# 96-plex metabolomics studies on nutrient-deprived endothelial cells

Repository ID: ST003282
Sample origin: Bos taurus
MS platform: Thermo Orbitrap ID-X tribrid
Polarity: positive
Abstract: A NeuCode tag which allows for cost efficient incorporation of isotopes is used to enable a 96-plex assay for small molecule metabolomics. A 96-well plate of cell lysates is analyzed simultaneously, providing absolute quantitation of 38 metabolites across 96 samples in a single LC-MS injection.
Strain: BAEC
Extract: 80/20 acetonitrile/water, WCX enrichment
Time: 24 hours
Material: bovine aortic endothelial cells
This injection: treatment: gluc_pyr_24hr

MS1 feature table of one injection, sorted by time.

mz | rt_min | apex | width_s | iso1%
213.263 | 8.29 | 6.5e5 | 6 | -
215.215 | 8.29 | 4.8e5 | 13 | 11
210.234 | 8.29 | 4.1e5 | 9 | -
209.219 | 8.29 | 3.7e5 | 11 | -
208.213 | 8.29 | 3.5e5 | 9 | -
211.218 | 8.29 | 2.8e5 | 5 | -
214.211 | 8.29 | 2.4e5 | 13 | -
212.196 | 8.29 | 2.2e5 | 13 | -
212.122 | 8.29 | 1.5e5 | 9 | -
217.144 | 8.29 | 1.0e5 | 11 | -
295.349 | 8.29 | 7.5e5 | 11 | -
296.328 | 8.29 | 3.5e5 | 9 | -
296.248 | 8.29 | 1.5e5 | 11 | -
244.282 | 8.31 | 6.5e5 | 9 | -
241.252 | 8.31 | 5.5e5 | 13 | -
244.255 | 8.31 | 3.8e5 | 11 | -
247.287 | 8.31 | 3.1e5 | 6 | -
245.262 | 8.31 | 2.5e5 | 13 | -
250.204 | 8.31 | 1.9e5 | 13 | -
250.216 | 8.31 | 1.1e5 | 6 | -
209.224 | 8.31 | 4.7e5 | 8 | -
211.229 | 8.31 | 4.5e5 | 11 | -
213.202 | 8.31 | 3.0e5 | 8 | 16
212.235 | 8.31 | 2.3e5 | 11 | -
209.130 | 8.31 | 2.1e5 | 11 | -
207.210 | 8.31 | 1.8e5 | 12 | -
207.204 | 8.31 | 1.7e5 | 9 | -
208.234 | 8.31 | 1.6e5 | 18 | -
210.222 | 8.31 | 1.2e5 | 8 | -
207.212 | 8.31 | 1.1e5 | 5 | -
297.355 | 8.32 | 6.1e5 | 8 | -
298.297 | 8.32 | 3.6e5 | 16 | -
242.240 | 8.34 | 7.0e5 | 8 | -
245.259 | 8.34 | 6.3e5 | 9 | -
240.248 | 8.34 | 5.8e5 | 6 | -
241.258 | 8.34 | 5.3e5 | 11 | -
241.243 | 8.34 | 5.0e5 | 11 | -
246.265 | 8.34 | 3.5e5 | 11 | -
249.293 | 8.34 | 3.2e5 | 6 | -
246.238 | 8.34 | 2.6e5 | 6 | -
245.304 | 8.34 | 2.3e5 | 8 | -
245.277 | 8.34 | 1.8e5 | 11 | -
240.239 | 8.34 | 1.6e5 | 9 | -
251.318 | 8.34 | 1.2e5 | 9 | -
209.235 | 8.34 | 3.7e5 | 11 | -
211.248 | 8.34 | 3.6e5 | 12 | -
208.215 | 8.34 | 3.1e5 | 16 | -
211.236 | 8.34 | 2.3e5 | 12 | -
208.216 | 8.34 | 2.1e5 | 9 | -
211.236 | 8.34 | 2.0e5 | 18 | -
212.251 | 8.34 | 2.0e5 | 8 | -
216.221 | 8.34 | 1.9e5 | 28 | -
213.244 | 8.34 | 1.8e5 | 12 | -
212.238 | 8.34 | 1.7e5 | 13 | -
210.231 | 8.34 | 1.6e5 | 11 | -
211.245 | 8.34 | 1.3e5 | 17 | -
215.263 | 8.34 | 1.1e5 | 8 | -
214.256 | 8.34 | 1.0e5 | 11 | -
300.273 | 8.35 | 1.1e5 | 13 | -
242.249 | 8.36 | 6.8e5 | 8 | -
241.246 | 8.36 | 3.6e5 | 11 | -
243.261 | 8.36 | 2.0e5 | 13 | -
250.311 | 8.36 | 1.8e5 | 8 | -
242.288 | 8.36 | 1.3e5 | 8 | -
251.199 | 8.36 | 9.6e4 | 6 | -
216.273 | 8.36 | 4.3e5 | 8 | -
212.241 | 8.36 | 3.6e5 | 13 | -
212.231 | 8.36 | 3.2e5 | 35 | -
208.221 | 8.36 | 3.1e5 | 6 | -
208.217 | 8.36 | 1.4e5 | 6 | -
209.211 | 8.36 | 1.4e5 | 8 | -
209.216 | 8.36 | 1.2e5 | 11 | -
216.144 | 8.36 | 1.2e5 | 34 | -
215.256 | 8.36 | 9.8e4 | 10 | -
302.228 | 8.37 | 5.1e5 | 6 | -
250.305 | 8.39 | 7.4e5 | 8 | -
249.299 | 8.39 | 5.5e5 | 8 | -
244.277 | 8.39 | 4.5e5 | 6 | -
247.288 | 8.39 | 2.8e5 | 8 | -
209.224 | 8.39 | 7.5e5 | 6 | 20
217.151 | 8.39 | 7.4e5 | 14 | -
216.274 | 8.39 | 4.4e5 | 13 | -
212.255 | 8.39 | 3.7e5 | 16 | -
209.205 | 8.39 | 2.8e5 | 15 | 21
212.254 | 8.39 | 2.7e5 | 31 | -
208.213 | 8.39 | 2.2e5 | 6 | -
210.238 | 8.39 | 1.5e5 | 11 | -
208.202 | 8.39 | 1.2e5 | 12 | -
292.284 | 8.40 | 5.2e5 | 6 | -
300.248 | 8.40 | 4.2e5 | 7 | 8
297.238 | 8.40 | 2.2e5 | 5 | -
297.230 | 8.40 | 1.7e5 | 5 | 28
298.236 | 8.40 | 1.7e5 | 7 | -
296.350 | 8.40 | 1.5e5 | 20 | -
295.233 | 8.40 | 1.3e5 | 6 | -
300.261 | 8.40 | 9.9e4 | 8 | -
213.272 | 8.42 | 8.2e5 | 6 | 16
216.281 | 8.42 | 5.3e5 | 7 | 22
212.241 | 8.42 | 3.6e5 | 6 | -
208.220 | 8.42 | 3.5e5 | 7 | -
211.230 | 8.42 | 2.9e5 | 20 | -
212.230 | 8.42 | 2.3e5 | 16 | -
213.256 | 8.42 | 2.2e5 | 11 | -
210.225 | 8.42 | 1.9e5 | 8 | -
217.266 | 8.42 | 1.7e5 | 6 | -
209.211 | 8.42 | 1.6e5 | 5 | -
210.224 | 8.42 | 1.5e5 | 10 | -
212.245 | 8.42 | 1.3e5 | 10 | -
208.213 | 8.42 | 1.3e5 | 6 | -
209.218 | 8.42 | 1.1e5 | 10 | -
209.247 | 8.42 | 1.1e5 | 9 | -
210.205 | 8.42 | 9.9e4 | 6 | -
302.232 | 8.42 | 8.7e5 | 9 | -
295.343 | 8.42 | 8.3e5 | 7 | -
295.349 | 8.42 | 6.6e5 | 7 | 13
299.263 | 8.42 | 2.1e5 | 5 | -
300.267 | 8.42 | 2.0e5 | 6 | 15
299.210 | 8.42 | 1.8e5 | 13 | -
214.263 | 8.44 | 4.3e5 | 8 | -
217.272 | 8.44 | 3.4e5 | 11 | -
214.257 | 8.44 | 2.5e5 | 6 | -
214.261 | 8.44 | 2.5e5 | 10 | -
214.274 | 8.44 | 1.0e5 | 8 | -
217.291 | 8.46 | 4.2e5 | 10 | -
216.275 | 8.46 | 4.2e5 | 21 | 12
215.278 | 8.46 | 4.1e5 | 10 | -
215.260 | 8.46 | 2.9e5 | 10 | -
215.275 | 8.46 | 2.8e5 | 8 | -
211.259 | 8.46 | 1.5e5 | 5 | -
300.220 | 8.46 | 6.7e5 | 4 | -
294.203 | 8.46 | 3.0e5 | 10 | 21
217.276 | 8.48 | 2.6e5 | 11 | -
301.226 | 8.48 | 8.0e5 | 7 | -
297.355 | 8.48 | 3.6e5 | 4 | -
301.228 | 8.48 | 1.8e5 | 7 | -
300.267 | 8.48 | 1.2e5 | 5 | -
214.123 | 8.49 | 5.0e5 | 4 | -
217.278 | 8.49 | 4.7e5 | 14 | -
214.263 | 8.49 | 3.6e5 | 7 | -
208.221 | 8.49 | 2.6e5 | 4 | -
217.297 | 8.49 | 1.6e5 | 10 | -
292.232 | 8.49 | 5.5e5 | 7 | 7
299.264 | 8.49 | 1.1e5 | 4 | -
215.270 | 8.51 | 2.9e5 | 18 | -
292.328 | 8.51 | 1.9e5 | 6 | -
215.269 | 8.53 | 4.3e5 | 15 | -
214.251 | 8.53 | 1.6e5 | 4 | -
215.261 | 8.53 | 1.4e5 | 17 | -
209.224 | 8.55 | 5.0e5 | 7 | -
208.221 | 8.55 | 2.2e5 | 3 | 21
295.343 | 8.55 | 5.9e5 | 7 | -
295.349 | 8.55 | 4.4e5 | 5 | -
302.338 | 8.56 | 1.6e5 | 3 | -
299.346 | 8.56 | 1.4e5 | 4 | -
298.337 | 8.56 | 1.3e5 | 5 | 18
297.293 | 8.56 | 1.3e5 | 4 | -
300.325 | 8.56 | 1.2e5 | 5 | -
300.309 | 8.56 | 1.1e5 | 5 | -
216.255 | 8.58 | 3.0e5 | 7 | -
210.224 | 8.58 | 2.6e5 | 10 | -
208.220 | 8.58 | 2.4e5 | 4 | -
293.290 | 8.58 | 9.1e5 | 4 | 23
302.368 | 8.58 | 5.0e5 | 4 | -
302.358 | 8.58 | 2.8e5 | 4 | -
301.331 | 8.58 | 2.3e5 | 4 | -
297.332 | 8.58 | 1.2e5 | 13 | -
294.293 | 8.58 | 1.1e5 | 4 | 14
214.237 | 8.60 | 2.7e5 | 24 | -
299.328 | 8.60 | 1.2e5 | 5 | -
214.123 | 8.62 | 5.4e5 | 6 | -
211.250 | 8.62 | 4.2e5 | 25 | -
216.276 | 8.62 | 2.4e5 | 7 | -
217.228 | 8.62 | 1.2e5 | 5 | -
214.233 | 8.62 | 1.0e5 | 20 | -
208.193 | 8.62 | 1.0e5 | 16 | -
296.309 | 8.62 | 5.6e5 | 6 | 24
295.343 | 8.62 | 5.4e5 | 13 | -
295.349 | 8.62 | 4.1e5 | 13 | -
292.294 | 8.62 | 3.3e5 | 8 | 23
296.328 | 8.62 | 3.2e5 | 5 | -
301.352 | 8.62 | 2.8e5 | 5 | 26
302.338 | 8.62 | 2.4e5 | 3 | -
296.287 | 8.62 | 1.8e5 | 6 | -
300.346 | 8.62 | 1.6e5 | 8 | -
298.213 | 8.62 | 1.2e5 | 17 | -
217.151 | 8.63 | 5.9e5 | 22 | -
211.236 | 8.63 | 1.6e5 | 5 | -
208.220 | 8.63 | 1.6e5 | 6 | -
214.264 | 8.63 | 1.5e5 | 8 | -
302.368 | 8.63 | 8.8e5 | 6 | -
293.332 | 8.63 | 4.9e5 | 4 | -
301.331 | 8.63 | 4.4e5 | 5 | -
300.325 | 8.63 | 4.0e5 | 8 | -
294.312 | 8.63 | 3.9e5 | 8 | 21
298.340 | 8.63 | 3.7e5 | 9 | 11
299.347 | 8.63 | 2.9e5 | 7 | -
293.308 | 8.63 | 2.8e5 | 8 | 15
301.362 | 8.63 | 1.7e5 | 6 | -
300.350 | 8.63 | 1.5e5 | 8 | -
295.312 | 8.63 | 1.3e5 | 10 | -
